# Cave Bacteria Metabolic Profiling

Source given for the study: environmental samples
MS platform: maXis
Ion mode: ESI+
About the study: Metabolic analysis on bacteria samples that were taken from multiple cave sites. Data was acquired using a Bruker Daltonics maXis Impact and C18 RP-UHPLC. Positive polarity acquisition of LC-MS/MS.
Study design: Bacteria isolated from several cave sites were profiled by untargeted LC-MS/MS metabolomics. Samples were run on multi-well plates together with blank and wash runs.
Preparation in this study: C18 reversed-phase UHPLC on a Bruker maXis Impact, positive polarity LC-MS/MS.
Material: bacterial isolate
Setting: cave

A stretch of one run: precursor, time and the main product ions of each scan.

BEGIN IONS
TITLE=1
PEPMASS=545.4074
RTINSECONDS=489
87.046 12
105.075 12
123.062 10
172.101 15
213.016 10
224.145 10
262.966 11
281.228 11
283.269 18
289.187 15
301.139 11
326.840 10
368.413 11
372.932 11
442.199 10
446.275 10
524.421 12
545.410 100
END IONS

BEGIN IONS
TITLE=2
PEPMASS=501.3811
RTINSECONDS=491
100.057 9
109.964 7
115.047 9
121.068 8
149.111 7
157.039 7
169.053 7
184.892 11
190.988 7
211.060 8
227.962 7
235.093 7
283.265 9
301.124 7
314.092 8
320.877 7
445.193 7
501.380 100
END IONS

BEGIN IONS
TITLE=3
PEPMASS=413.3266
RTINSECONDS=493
97.061 6
121.104 6
147.091 6
173.098 6
184.888 6
201.090 6
212.090 8
213.022 6
233.037 7
245.019 6
295.932 6
297.291 6
298.176 6
327.079 17
328.085 7
410.455 8
411.181 6
413.327 100
END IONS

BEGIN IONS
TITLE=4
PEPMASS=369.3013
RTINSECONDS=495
105.071 11
146.915 11
158.968 11
162.106 12
173.140 11
184.885 16
185.874 11
193.001 11
203.887 9
223.169 9
248.244 10
275.229 11
297.168 9
300.015 11
329.959 10
335.295 10
367.184 12
369.299 100
END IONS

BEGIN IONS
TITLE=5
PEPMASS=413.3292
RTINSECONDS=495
109.030 12
119.087 9
127.088 10
153.017 9
171.083 10
184.884 9
202.027 10
203.884 10
216.995 11
247.052 10
249.190 11
262.947 10
300.911 9
304.154 9
327.077 17
332.140 10
411.477 9
413.328 100
END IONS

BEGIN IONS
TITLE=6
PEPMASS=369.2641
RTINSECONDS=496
95.085 12
117.071 11
133.103 11
137.084 11
139.114 16
153.025 11
153.054 13
157.109 12
202.044 11
242.013 14
260.175 12
300.239 12
303.880 13
315.232 11
328.245 11
328.805 11
331.231 12
369.265 100
END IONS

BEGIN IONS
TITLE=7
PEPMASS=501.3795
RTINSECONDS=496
90.979 7
121.064 11
135.117 6
155.077 6
166.055 8
169.055 6
173.135 6
179.041 6
184.889 12
185.893 8
193.077 7
221.048 8
223.061 13
283.269 6
307.213 6
332.945 6
417.721 8
501.378 100
END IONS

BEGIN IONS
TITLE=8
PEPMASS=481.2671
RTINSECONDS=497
96.096 5
98.062 5
121.108 5
142.003 6
148.120 5
162.910 6
172.100 9
186.129 6
236.950 6
283.262 7
288.169 8
360.217 7
362.197 5
370.445 6
379.761 5
479.265 7
479.335 9
481.267 100
END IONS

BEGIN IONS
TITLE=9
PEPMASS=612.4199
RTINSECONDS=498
165.055 2
197.114 2
219.082 2
247.168 3
284.822 3
319.270 2
377.020 2
382.299 2
389.249 3
430.291 3
442.098 3
447.291 4
484.466 2
563.401 3
564.380 2
565.381 2
610.513 2
612.421 100
END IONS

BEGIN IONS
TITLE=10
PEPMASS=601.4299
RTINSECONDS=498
117.092 69
149.060 33
163.112 52
175.136 28
219.178 59
267.126 100
268.126 41
313.197 40
323.187 91
324.191 32
371.238 27
387.241 31
431.264 26
447.299 49
448.296 32
471.238 27
505.336 54
506.361 27
END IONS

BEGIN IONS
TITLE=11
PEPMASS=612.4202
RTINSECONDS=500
88.077 2
112.079 2
116.098 2
237.121 2
254.108 2
325.237 2
331.215 5
332.223 2
387.245 2
389.254 4
447.303 2
448.314 2
503.364 2
505.344 3
564.377 2
603.675 2
610.701 2
612.421 100
END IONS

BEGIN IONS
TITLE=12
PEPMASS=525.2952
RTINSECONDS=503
123.038 8
129.056 7
134.056 7
136.066 7
149.067 7
158.079 8
162.905 7
163.001 8
184.895 18
185.889 7
193.166 8
202.072 10
249.115 11
252.879 8
284.963 7
422.806 7
449.303 7
525.292 100
END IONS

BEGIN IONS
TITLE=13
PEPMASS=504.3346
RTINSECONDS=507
116.075 15
163.120 24
181.124 21
184.893 46
197.083 15
208.142 24
225.062 14
237.137 17
252.879 17
332.188 34
392.207 20
437.243 15
444.312 14
445.309 31
448.264 20
502.317 20
502.373 17
504.335 100
END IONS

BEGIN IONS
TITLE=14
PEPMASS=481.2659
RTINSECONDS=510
85.031 8
162.132 11
163.118 7
190.124 15
191.126 8
208.139 13
216.097 8
217.085 6
234.117 9
236.131 16
254.141 13
268.116 7
310.216 7
349.203 7
353.264 6
427.858 8
461.434 9
481.266 100
END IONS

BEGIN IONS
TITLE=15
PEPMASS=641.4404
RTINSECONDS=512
111.124 3
133.083 2
157.114 2
186.132 2
207.133 2
255.163 3
283.268 3
329.112 2
346.795 2
389.254 3
422.841 2
447.295 2
448.340 2
504.332 2
505.341 5
521.794 2
639.429 2
641.442 100
END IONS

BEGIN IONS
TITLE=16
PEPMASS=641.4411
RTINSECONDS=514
123.122 2
158.082 2
184.895 3
284.813 2
286.816 2
331.212 2
339.257 2
371.310 2
389.254 4
447.292 3
448.299 2
449.305 3
504.342 2
505.341 2
561.369 2
563.379 3
639.513 2
641.442 100
END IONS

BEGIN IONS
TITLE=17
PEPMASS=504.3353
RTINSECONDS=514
163.111 10
184.893 18
186.118 7
190.125 9
209.121 9
234.113 12
236.127 22
254.140 26
288.201 10
312.209 7
332.189 18
333.204 10
388.248 8
392.210 17
444.317 39
445.320 16
502.315 14
504.335 100
END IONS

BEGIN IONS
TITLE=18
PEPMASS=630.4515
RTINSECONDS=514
117.091 61
157.132 22
175.133 24
233.176 23
313.202 29
331.215 34
371.248 24
389.258 78
390.267 20
447.296 100
503.324 21
505.342 64
545.381 26
563.388 34
603.409 18
619.414 21
621.423 41
622.431 19
END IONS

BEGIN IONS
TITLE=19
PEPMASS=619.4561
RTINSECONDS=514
101.098 48
102.107 44
108.085 66
115.075 34
117.092 73
157.122 72
164.000 36
175.133 87
231.865 39
235.935 36
276.279 34
282.827 35
286.940 34
314.147 37
451.291 44
481.270 35
540.015 49
617.467 100
END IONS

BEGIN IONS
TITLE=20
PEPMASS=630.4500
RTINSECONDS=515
117.092 39
175.134 29
313.201 73
329.188 23
371.239 41
387.243 25
389.256 98
390.266 29
447.294 100
448.300 28
487.327 23
505.340 63
506.346 44
545.374 22
563.381 64
564.388 28
621.418 26
627.411 24
END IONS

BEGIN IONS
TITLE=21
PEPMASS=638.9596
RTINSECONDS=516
99.085 50
117.092 69
162.906 65
175.138 50
184.890 59
186.118 44
233.179 77
285.826 45
310.238 45
313.203 50
331.211 100
389.250 89
390.262 79
447.294 89
448.318 47
505.346 73
621.423 63
637.390 64
END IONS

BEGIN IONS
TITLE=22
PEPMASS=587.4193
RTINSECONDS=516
80.948 10
135.078 10
147.120 9
184.891 13
206.190 9
212.098 9
216.145 11
232.143 9
242.118 12
278.142 13
300.146 10
345.092 11
421.266 33
422.263 14
470.327 14
530.357 15
585.395 15
587.417 100
END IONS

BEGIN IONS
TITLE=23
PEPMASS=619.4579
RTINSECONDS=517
79.065 53
87.044 100
115.079 54
117.094 76
126.008 47
175.136 55
212.092 46
215.037 39
233.173 39
245.931 40
309.230 40
367.274 42
476.000 48
478.011 48
509.300 40
539.996 67
561.343 41
617.467 50
END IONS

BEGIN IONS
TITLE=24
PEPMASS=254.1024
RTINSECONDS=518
74.943 9
87.044 51
88.048 19
91.064 9
96.090 11
101.062 9
112.079 10
113.089 9
115.968 14
153.081 9
167.089 9
172.098 100
194.132 9
203.890 16
204.196 10
208.069 9
208.893 9
212.114 9
END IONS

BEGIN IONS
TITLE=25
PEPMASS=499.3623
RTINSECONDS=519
171.944 5
172.101 11
184.891 6
189.846 4
234.111 8
236.140 7
243.124 5
268.116 6
330.167 5
335.220 33
336.226 10
387.232 9
441.225 14
442.219 8
452.240 5
483.237 5
497.282 47
499.363 100
END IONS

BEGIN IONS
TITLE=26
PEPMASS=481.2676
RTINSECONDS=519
101.063 7
126.142 6
190.122 10
208.170 6
218.116 10
227.028 6
230.039 6
236.109 7
252.130 6
271.165 7
324.203 6
373.192 10
434.179 6
441.218 6
441.262 6
479.291 11
479.345 9
481.266 100
END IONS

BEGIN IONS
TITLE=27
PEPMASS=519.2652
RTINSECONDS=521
172.098 2
230.123 2
247.107 2
252.056 1
262.801 1
266.144 1
275.175 2
303.172 1
307.112 4
363.173 4
405.234 5
411.127 1
419.231 1
475.342 1
516.340 4
517.234 2
517.366 10
519.265 100
END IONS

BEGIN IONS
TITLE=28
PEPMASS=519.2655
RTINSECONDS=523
121.108 7
147.045 6
177.091 6
216.105 6
237.081 6
248.129 8
251.057 8
301.211 6
307.110 16
363.175 19
364.179 9
404.211 9
405.234 9
475.301 8
490.357 8
516.331 22
517.363 21
519.267 100
END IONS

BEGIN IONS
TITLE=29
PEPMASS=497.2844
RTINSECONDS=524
95.051 10
163.115 10
172.100 16
194.093 10
217.906 10
243.944 12
283.257 10
333.282 11
335.222 19
387.228 16
411.186 12
441.220 51
442.227 28
445.259 10
494.571 13
495.245 11
495.579 10
497.284 100
END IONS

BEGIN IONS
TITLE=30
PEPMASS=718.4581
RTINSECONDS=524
315.197 8
316.150 8
333.144 6
334.166 7
434.186 8
461.238 7
519.260 9
544.297 7
546.312 25
598.417 10
600.406 6
656.466 7
658.438 33
659.438 18
661.444 6
715.465 10
716.438 9
718.455 100
END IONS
